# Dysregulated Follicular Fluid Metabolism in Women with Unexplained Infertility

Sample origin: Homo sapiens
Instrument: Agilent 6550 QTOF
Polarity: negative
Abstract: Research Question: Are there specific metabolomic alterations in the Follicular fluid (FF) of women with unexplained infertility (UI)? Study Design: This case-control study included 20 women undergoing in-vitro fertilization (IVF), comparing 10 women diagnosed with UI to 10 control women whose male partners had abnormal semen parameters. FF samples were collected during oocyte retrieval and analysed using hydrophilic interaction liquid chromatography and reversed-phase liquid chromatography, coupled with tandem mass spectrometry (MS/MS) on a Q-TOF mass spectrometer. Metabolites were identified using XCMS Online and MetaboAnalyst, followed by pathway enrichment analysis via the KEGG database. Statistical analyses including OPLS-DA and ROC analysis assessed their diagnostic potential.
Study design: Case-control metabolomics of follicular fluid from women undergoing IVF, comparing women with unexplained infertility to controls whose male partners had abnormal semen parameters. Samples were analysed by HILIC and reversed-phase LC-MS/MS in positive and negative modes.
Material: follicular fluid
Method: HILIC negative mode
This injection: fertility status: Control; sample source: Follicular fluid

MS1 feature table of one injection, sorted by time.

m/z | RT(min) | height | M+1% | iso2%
593.4664 | 2.31 | 2.6e4 | 35 | -
823.5551 | 2.31 | 2.2e4 | - | -
575.4562 | 2.31 | 2.0e4 | 37 | -
804.5544 | 2.31 | 2.0e4 | 39 | -
573.4412 | 2.31 | 1.4e4 | 36 | -
521.4101 | 2.31 | 1.4e4 | 39 | 17
577.4710 | 2.31 | 1.3e4 | 35 | -
517.3790 | 2.31 | 7.0e3 | 40 | -
669.4450 | 2.31 | 6.9e3 | - | -
449.3524 | 2.31 | 6.6e3 | 30 | -
493.3759 | 2.31 | 6.2e3 | 27 | -
473.3534 | 2.31 | 6.0e3 | - | -
591.4496 | 2.31 | 5.9e3 | 42 | -
501.3836 | 2.31 | 5.8e3 | 41 | -
465.2953 | 2.31 | 5.7e3 | - | -
745.5368 | 2.31 | 5.5e3 | - | -
519.3933 | 2.31 | 5.4e3 | 38 | -
465.3437 | 2.31 | 4.2e3 | - | -
579.4842 | 2.31 | 4.1e3 | 41 | -
425.3536 | 2.31 | 3.9e3 | - | -
475.3679 | 2.31 | 3.9e3 | - | -
545.4092 | 2.31 | 3.4e3 | - | -
547.4255 | 2.31 | 3.0e3 | - | -
567.4492 | 2.31 | 2.5e3 | - | -
477.3821 | 2.31 | 2.2e3 | - | -
807.5593 | 2.31 | 2.1e3 | - | -
421.3209 | 2.31 | 2.1e3 | - | -
555.4309 | 2.31 | 1.7e3 | - | -
445.3228 | 2.37 | 1.2e4 | 27 | -
447.3350 | 2.37 | 5.5e3 | 40 | -
853.4845 | 2.37 | 2.8e3 | - | -
991.0103 | 2.37 | 2.1e3 | - | -
987.0171 | 2.37 | 2.1e3 | - | -
975.0105 | 2.37 | 2.0e3 | - | -
985.0178 | 2.37 | 2.0e3 | - | -
969.0134 | 2.37 | 2.0e3 | - | -
989.0156 | 2.37 | 2.0e3 | - | -
921.0099 | 2.37 | 2.0e3 | - | -
997.0183 | 2.37 | 2.0e3 | - | -
973.0127 | 2.37 | 2.0e3 | - | -
895.0108 | 2.37 | 2.0e3 | - | -
979.0176 | 2.37 | 2.0e3 | - | -
981.0165 | 2.37 | 1.9e3 | - | -
959.0139 | 2.37 | 1.9e3 | - | -
999.0158 | 2.37 | 1.9e3 | - | -
945.0133 | 2.37 | 1.9e3 | - | -
903.0125 | 2.37 | 1.9e3 | - | -
949.0103 | 2.37 | 1.9e3 | - | -
993.0156 | 2.37 | 1.9e3 | - | -
897.0130 | 2.37 | 1.9e3 | - | -
913.0095 | 2.37 | 1.9e3 | - | -
951.0153 | 2.37 | 1.9e3 | - | -
893.0057 | 2.37 | 1.9e3 | - | -
955.0156 | 2.37 | 1.8e3 | - | -
909.0194 | 2.37 | 1.8e3 | - | -
901.0076 | 2.37 | 1.8e3 | - | -
963.0143 | 2.37 | 1.8e3 | - | -
907.0099 | 2.37 | 1.8e3 | - | -
871.0095 | 2.37 | 1.8e3 | - | -
877.0084 | 2.37 | 1.8e3 | - | -
929.0124 | 2.37 | 1.7e3 | - | -
953.0141 | 2.37 | 1.7e3 | - | -
861.0102 | 2.37 | 1.7e3 | - | -
915.0100 | 2.37 | 1.7e3 | - | -
841.0112 | 2.37 | 1.7e3 | - | -
825.0028 | 2.37 | 1.7e3 | - | -
283.0179 | 2.54 | 3.7e4 | 16 | -
239.0285 | 2.54 | 1.2e4 | - | -
473.2722 | 2.54 | 4.3e3 | 29 | -
602.2888 | 2.54 | 2.6e3 | - | -
558.3210 | 2.64 | 6.8e4 | 24 | 29
508.3301 | 2.64 | 3.1e4 | 27 | 5
347.2507 | 2.64 | 1.5e4 | - | -
578.2900 | 2.64 | 1.4e4 | 32 | 51
321.2140 | 2.64 | 1.0e4 | 16 | -
528.2944 | 2.64 | 7.1e3 | 33 | -
271.2204 | 2.64 | 3.7e3 | - | -
588.3181 | 2.64 | 2.6e3 | 40 | -
582.3046 | 2.64 | 2.0e3 | - | -
556.2997 | 2.72 | 2.4e4 | 31 | -
506.3134 | 2.72 | 1.2e4 | 26 | -
568.3501 | 2.72 | 1.0e4 | 28 | -
323.2510 | 2.72 | 5.9e3 | - | -
616.2745 | 2.72 | 3.8e3 | - | -
566.3332 | 2.72 | 3.4e3 | 31 | -
618.2747 | 2.72 | 2.4e3 | - | -
544.3074 | 2.72 | 1.9e3 | - | -
112.0475 | 2.72 | 1.9e3 | - | -
554.2906 | 2.82 | 3.0e4 | 28 | -
504.2984 | 2.82 | 1.7e4 | 27 | -
395.1803 | 2.82 | 6.1e3 | 27 | -
564.3183 | 2.82 | 5.0e3 | 36 | -
530.2920 | 2.91 | 1.9e5 | 21 | 29
480.3000 | 2.91 | 1.2e5 | 22 | 3
540.3196 | 2.91 | 2.9e4 | 25 | 7
604.2228 | 2.91 | 2.1e3 | - | -
612.2476 | 2.91 | 2.1e3 | - | -
614.2518 | 2.91 | 1.8e3 | - | -
205.0285 | 2.91 | 1.7e3 | - | -
112.9815 | 2.99 | 1.6e4 | - | -
367.1493 | 2.99 | 1.0e4 | - | -
608.3061 | 2.99 | 2.0e3 | 45 | -
325.1759 | 3.06 | 9.0e3 | 24 | -
588.2483 | 3.06 | 8.5e3 | 27 | 65
126.9006 | 3.15 | 7.7e3 | - | -
369.1639 | 3.15 | 7.2e3 | 23 | -
339.1911 | 3.15 | 6.1e3 | - | -
738.9329 | 3.15 | 4.8e3 | - | -
311.1608 | 3.20 | 7.6e3 | 21 | -
279.0316 | 3.27 | 2.2e4 | 11 | -
243.0555 | 3.27 | 9.1e3 | - | -
431.3067 | 3.27 | 8.4e3 | 29 | -
297.1453 | 3.27 | 3.1e3 | - | -
502.2590 | 3.27 | 2.1e3 | - | -
491.3620 | 3.32 | 3.0e3 | - | -
467.2870 | 3.36 | 2.0e3 | 40 | -
467.3620 | 3.43 | 5.0e3 | 28 | -
221.8363 | 3.47 | 1.9e3 | - | -
445.3221 | 3.51 | 1.3e4 | 31 | -
245.0422 | 3.51 | 4.5e3 | - | -
135.0268 | 3.51 | 2.5e3 | - | -
246.9877 | 3.53 | 3.5e3 | - | -
365.2583 | 3.60 | 2.4e3 | - | -
219.8392 | 3.65 | 2.6e3 | - | -
397.1954 | 3.68 | 6.3e3 | 23 | -
391.2758 | 3.68 | 3.1e3 | 30 | -
529.2398 | 3.68 | 2.4e3 | - | -
173.0403 | 3.71 | 3.9e3 | - | -
485.2117 | 3.71 | 3.2e3 | - | -
399.2092 | 3.78 | 2.1e3 | - | -
688.9369 | 3.83 | 4.5e3 | - | -
793.5810 | 3.83 | 1.9e3 | - | -
110.9718 | 3.88 | 4.8e3 | - | -
896.5671 | 3.88 | 2.2e3 | 61 | 54
248.9674 | 4.05 | 3.0e5 | 2 | -
165.0146 | 4.05 | 1.8e4 | 10 | -
121.0254 | 4.05 | 1.6e4 | 8 | -
197.0623 | 4.05 | 2.4e3 | - | -
795.4841 | 4.05 | 1.9e3 | 57 | 73
137.0301 | 4.17 | 6.1e3 | - | -
741.5294 | 4.17 | 2.0e3 | - | -
905.5799 | 4.17 | 1.8e3 | - | -
847.6285 | 4.22 | 3.1e4 | 46 | 50
845.6145 | 4.22 | 1.5e4 | 53 | -
821.6097 | 4.22 | 1.2e4 | 47 | 36
819.5975 | 4.22 | 1.0e4 | 49 | -
855.6413 | 4.22 | 4.5e3 | 52 | -
473.2721 | 4.22 | 4.3e3 | 32 | -
835.6254 | 4.22 | 4.3e3 | 49 | 39
537.4041 | 4.22 | 3.6e3 | 42 | -
833.6123 | 4.22 | 3.6e3 | 53 | -
797.6337 | 4.22 | 3.1e3 | 56 | -
843.5955 | 4.22 | 2.3e3 | - | -
765.5473 | 4.27 | 9.5e3 | - | -
857.6581 | 4.27 | 9.2e3 | 52 | -
831.6385 | 4.27 | 5.5e3 | 48 | -
793.5732 | 4.27 | 5.4e3 | - | -
638.9417 | 4.27 | 4.7e3 | - | -
763.5343 | 4.27 | 4.6e3 | - | -
829.6260 | 4.27 | 3.6e3 | - | -
771.6191 | 4.27 | 1.8e3 | - | -
737.5226 | 4.37 | 6.1e4 | 40 | 34
747.5510 | 4.37 | 4.2e4 | 42 | 11
687.5302 | 4.37 | 1.5e4 | 41 | 12
271.2209 | 4.37 | 1.1e4 | - | -
766.5316 | 4.37 | 9.2e3 | - | -
735.5067 | 4.37 | 8.2e3 | 53 | -
750.5293 | 4.37 | 7.5e3 | 56 | -
745.5351 | 4.37 | 7.0e3 | - | -
775.5765 | 4.37 | 6.5e3 | - | -
811.4504 | 4.37 | 4.9e3 | - | -
722.4986 | 4.37 | 4.4e3 | - | -
813.4506 | 4.37 | 3.7e3 | - | -
723.5031 | 4.37 | 3.4e3 | - | -
773.5627 | 4.37 | 3.3e3 | - | -
108.8979 | 4.37 | 3.1e3 | - | -
685.5131 | 4.37 | 2.9e3 | - | -
110.8954 | 4.37 | 2.0e3 | - | -
321.2121 | 4.47 | 4.1e4 | - | -
742.5251 | 4.47 | 5.2e3 | 44 | -
745.5300 | 4.47 | 4.9e3 | - | -
426.0863 | 4.47 | 4.8e3 | - | -
762.4957 | 4.47 | 3.2e3 | - | -
709.4913 | 4.47 | 2.8e3 | - | -
726.5240 | 4.47 | 1.7e3 | - | -
588.3179 | 4.56 | 2.5e4 | 29 | 28
578.2892 | 4.56 | 1.5e4 | 30 | 46
528.2970 | 4.56 | 1.3e4 | - | -
142.0615 | 4.56 | 9.8e3 | - | -
612.3164 | 4.56 | 4.1e3 | - | -
588.9463 | 4.56 | 3.0e3 | - | -
602.2895 | 4.56 | 2.7e3 | - | -
632.2489 | 4.56 | 2.4e3 | - | -
568.3508 | 4.65 | 9.7e4 | 25 | 5
558.3202 | 4.65 | 5.2e4 | 25 | 30
508.3303 | 4.65 | 4.8e4 | 24 | -
566.3337 | 4.65 | 3.9e4 | 25 | -
554.2907 | 4.65 | 3.7e4 | 27 | -
556.2989 | 4.65 | 2.4e4 | 27 | -
506.3135 | 4.65 | 1.9e4 | 26 | -
614.2497 | 4.65 | 6.1e3 | - | -
128.9556 | 4.65 | 3.1e3 | - | -
283.2574 | 4.65 | 3.0e3 | - | -
616.2491 | 4.65 | 2.8e3 | - | -
648.2786 | 4.65 | 2.5e3 | - | -
279.2255 | 4.65 | 2.0e3 | - | -
540.3210 | 4.70 | 4.6e5 | 24 | 4
480.3004 | 4.70 | 2.8e5 | 21 | 3
530.2921 | 4.70 | 2.2e5 | 22 | 28
564.3196 | 4.70 | 7.2e4 | 26 | -
504.2987 | 4.70 | 3.9e4 | 27 | -
624.2792 | 4.70 | 9.7e3 | 27 | -
255.2258 | 4.70 | 9.4e3 | 18 | -
538.3049 | 4.70 | 5.2e3 | - | -
604.2218 | 4.70 | 3.8e3 | 29 | 75
478.2835 | 4.70 | 3.6e3 | - | -
137.0205 | 4.70 | 3.2e3 | - | -
502.2595 | 4.74 | 2.7e3 | - | -
466.3169 | 4.74 | 2.5e3 | - | -
512.2882 | 4.80 | 5.2e3 | - | -
452.2677 | 4.80 | 3.6e3 | - | -
538.9503 | 4.80 | 2.3e3 | - | -
906.5946 | 4.91 | 3.0e3 | 50 | -
896.5661 | 4.91 | 2.9e3 | - | -
249.0313 | 4.91 | 2.5e3 | - | -
129.0515 | 5.00 | 1.2e4 | - | -
488.9543 | 5.03 | 2.2e3 | - | -
345.1990 | 5.07 | 4.4e3 | - | -
259.8087 | 5.10 | 2.1e3 | - | -
605.3928 | 5.18 | 4.4e3 | - | -
464.3036 | 5.18 | 1.9e3 | - | -
436.2735 | 5.19 | 2.9e3 | - | -
526.2830 | 5.21 | 1.9e3 | - | -
591.3768 | 5.21 | 1.8e3 | - | -
347.2150 | 5.23 | 4.7e3 | - | -
524.2672 | 5.23 | 4.3e3 | - | -
145.0825 | 5.23 | 2.1e3 | - | -
500.2683 | 5.26 | 9.4e3 | 29 | -
478.2832 | 5.26 | 6.7e3 | 33 | -
452.2689 | 5.31 | 1.4e4 | 22 | -
476.2682 | 5.31 | 1.2e4 | 24 | -
197.8031 | 5.37 | 2.1e5 | - | -
195.8061 | 5.37 | 1.7e5 | - | -
199.8000 | 5.37 | 9.0e4 | - | -
201.7967 | 5.37 | 1.7e4 | - | -
198.8029 | 5.37 | 3.9e3 | - | -
671.4539 | 5.37 | 3.0e3 | 50 | -
196.8058 | 5.37 | 2.9e3 | - | -
200.8000 | 5.37 | 2.3e3 | - | -
164.8315 | 5.39 | 1.4e4 | - | -
685.4697 | 5.39 | 2.6e3 | 44 | -
883.5192 | 5.39 | 2.2e3 | - | -
397.1627 | 5.39 | 2.0e3 | - | -
166.8283 | 5.39 | 1.8e3 | - | -
885.5359 | 5.43 | 7.0e4 | 46 | 20
160.8377 | 5.43 | 5.6e4 | 3 | 84
193.8103 | 5.43 | 9.0e3 | - | -
857.5038 | 5.43 | 7.7e3 | 46 | -
211.0222 | 5.43 | 6.2e3 | - | -
859.5158 | 5.43 | 3.3e3 | 44 | -
645.4369 | 5.43 | 3.2e3 | 41 | 22
158.8419 | 5.43 | 3.2e3 | - | -
861.5344 | 5.47 | 1.6e4 | 51 | 29
833.5038 | 5.47 | 6.4e3 | 56 | -
257.8125 | 5.47 | 5.4e3 | - | -
835.5170 | 5.47 | 4.5e3 | 51 | 15
659.4526 | 5.47 | 3.7e3 | 42 | -
219.8397 | 5.52 | 8.2e3 | - | -
221.8363 | 5.52 | 5.8e3 | - | -
255.8158 | 5.52 | 5.6e3 | - | -
335.9215 | 5.52 | 2.9e3 | - | -
373.8941 | 5.52 | 2.8e3 | - | -
371.8974 | 5.52 | 2.8e3 | - | -
337.9178 | 5.52 | 1.8e3 | - | -
257.0632 | 5.55 | 1.9e3 | - | -
123.8980 | 5.57 | 1.7e3 | - | -
240.9224 | 5.64 | 1.9e3 | - | -
112.9818 | 5.69 | 3.8e4 | 3 | 1
316.9405 | 5.69 | 2.5e4 | 6 | 2
384.9265 | 5.69 | 1.5e4 | 8 | -
452.9127 | 5.69 | 1.1e4 | 8 | -
180.9678 | 5.69 | 9.4e3 | 5 | -
520.8990 | 5.69 | 7.3e3 | - | -
588.8857 | 5.69 | 6.2e3 | 12 | -
102.9531 | 5.69 | 6.0e3 | - | -
306.9112 | 5.69 | 5.3e3 | - | -
238.9253 | 5.69 | 4.8e3 | - | -
656.8719 | 5.69 | 3.5e3 | - | -
442.8844 | 5.69 | 3.1e3 | - | -
510.8703 | 5.69 | 2.5e3 | - | -
578.8562 | 5.69 | 2.1e3 | - | -
308.9089 | 5.69 | 2.0e3 | - | -
318.0480 | 5.72 | 6.2e3 | - | -
491.0377 | 5.72 | 5.6e3 | 25 | -
207.0352 | 5.72 | 4.7e3 | - | -
374.8981 | 5.72 | 4.3e3 | - | -
423.0504 | 5.72 | 4.1e3 | - | -
384.0187 | 5.72 | 3.6e3 | - | -
452.0044 | 5.72 | 3.4e3 | 28 | -
284.0606 | 5.72 | 3.3e3 | - | -
362.0371 | 5.72 | 2.4e3 | - | -
581.0062 | 5.72 | 2.1e3 | - | -
104.9498 | 5.74 | 2.0e3 | - | -
448.2966 | 5.83 | 2.0e3 | - | -
232.0530 | 5.87 | 2.5e3 | - | -
164.0668 | 5.89 | 6.0e3 | 11 | -
130.0831 | 5.95 | 3.7e3 | - | -
202.0484 | 5.95 | 1.9e3 | - | -
175.0382 | 5.97 | 4.5e4 | 10 | 5
257.0630 | 5.97 | 2.5e3 | - | -
187.0922 | 6.04 | 3.5e3 | - | -
211.0225 | 6.08 | 1.9e4 | - | -
178.0456 | 6.08 | 7.8e3 | - | -
203.0771 | 6.08 | 3.8e3 | - | -
397.1618 | 6.08 | 3.0e3 | 22 | -
245.0869 | 6.13 | 2.5e4 | 13 | -
367.0971 | 6.19 | 4.0e4 | 14 | -
215.0269 | 6.19 | 2.5e4 | 9 | -
366.1002 | 6.19 | 8.4e3 | - | -
369.1085 | 6.19 | 3.4e3 | - | -
259.0153 | 6.24 | 2.0e3 | - | -
103.0362 | 6.25 | 3.0e3 | - | -
291.0825 | 6.25 | 2.2e3 | - | -
263.0970 | 6.29 | 4.6e3 | - | -
353.1360 | 6.29 | 2.5e3 | - | -
145.0561 | 6.29 | 1.9e3 | - | -
124.9872 | 6.33 | 6.7e3 | - | -
335.9214 | 6.33 | 5.0e3 | 14 | 55
371.8972 | 6.33 | 4.8e3 | 15 | 103
299.9452 | 6.33 | 2.3e3 | - | -
375.8909 | 6.33 | 2.0e3 | - | -
399.1044 | 6.38 | 3.6e3 | - | -
317.0860 | 6.38 | 3.2e3 | - | -
217.0242 | 6.42 | 8.3e3 | 11 | -
116.0674 | 6.42 | 2.6e3 | - | -
134.8901 | 6.44 | 5.6e3 | 16 | 38
155.8610 | 6.44 | 4.5e3 | - | -
174.8344 | 6.47 | 7.2e3 | - | -
153.8638 | 6.47 | 6.6e3 | - | -
176.8314 | 6.47 | 2.2e3 | - | -
197.8028 | 6.51 | 2.3e5 | - | -
195.8058 | 6.51 | 1.8e5 | - | -
199.7996 | 6.51 | 9.7e4 | - | -
201.7963 | 6.51 | 1.7e4 | - | -
172.8373 | 6.51 | 6.1e3 | - | -
198.8024 | 6.51 | 4.2e3 | - | -
193.8099 | 6.55 | 9.7e3 | - | -
169.0090 | 6.55 | 3.7e3 | - | -
115.9164 | 6.55 | 2.0e3 | - | -
196.8055 | 6.59 | 3.2e3 | - | -
124.0031 | 6.61 | 8.3e3 | - | -
180.0608 | 6.61 | 7.6e3 | 12 | -
388.1217 | 6.61 | 2.4e3 | - | -
153.0141 | 6.61 | 1.8e3 | - | -
200.7995 | 6.78 | 2.2e3 | - | -
130.0828 | 6.78 | 1.7e3 | - | -
274.0445 | 6.95 | 4.1e3 | 17 | 35
377.0765 | 6.98 | 2.5e4 | 13 | 32
341.1006 | 6.98 | 3.3e3 | - | -
325.0100 | 6.98 | 1.8e3 | - | -
118.0469 | 7.05 | 1.8e3 | - | -
326.0213 | 7.09 | 2.0e3 | - | -
173.0987 | 7.09 | 1.8e3 | - | -
619.2761 | 7.13 | 7.9e3 | 31 | 13
347.0772 | 7.13 | 2.9e3 | - | -
416.1161 | 7.13 | 2.6e3 | 30 | -
248.0357 | 7.13 | 2.0e3 | - | -
116.0674 | 7.13 | 1.8e3 | - | -
145.0572 | 7.24 | 1.3e5 | 5 | -
127.0467 | 7.24 | 1.6e4 | - | -
128.0310 | 7.24 | 6.9e3 | - | -
595.2754 | 7.24 | 3.2e3 | 36 | -
242.0729 | 7.24 | 2.6e3 | - | -
133.0094 | 7.24 | 2.0e3 | - | -
231.9252 | 7.24 | 1.8e3 | - | -
145.0933 | 7.28 | 2.0e3 | - | -
237.0857 | 7.35 | 1.0e6 | 8 | 4
497.1611 | 7.35 | 2.7e4 | 18 | 12
579.1952 | 7.35 | 8.5e3 | 24 | 10
475.1789 | 7.35 | 7.7e3 | - | -
757.2351 | 7.35 | 1.8e3 | 40 | -
449.1526 | 7.38 | 8.7e3 | 24 | 14
476.1661 | 7.38 | 3.6e3 | 40 | -
547.1988 | 7.42 | 5.3e3 | 27 | 16
618.2344 | 7.42 | 2.2e3 | - | -
295.0414 | 7.46 | 3.9e3 | - | -
131.0781 | 7.56 | 1.1e4 | 6 | -
174.0826 | 7.56 | 3.9e3 | - | -
248.9666 | 7.59 | 2.7e4 | - | -
217.8438 | 7.85 | 2.9e3 | - | -
220.8391 | 8.07 | 3.0e3 | - | -
218.0973 | 8.08 | 3.4e3 | 14 | -
186.8679 | 8.08 | 1.8e3 | - | -
259.8091 | 8.17 | 1.1e4 | - | -
256.8151 | 8.17 | 2.4e3 | - | -
253.8199 | 8.17 | 2.0e3 | - | -
154.0572 | 8.23 | 5.4e3 | - | -
184.8711 | 8.23 | 4.9e3 | - | -
219.8395 | 8.25 | 4.0e4 | - | -
257.8125 | 8.27 | 3.0e4 | - | -
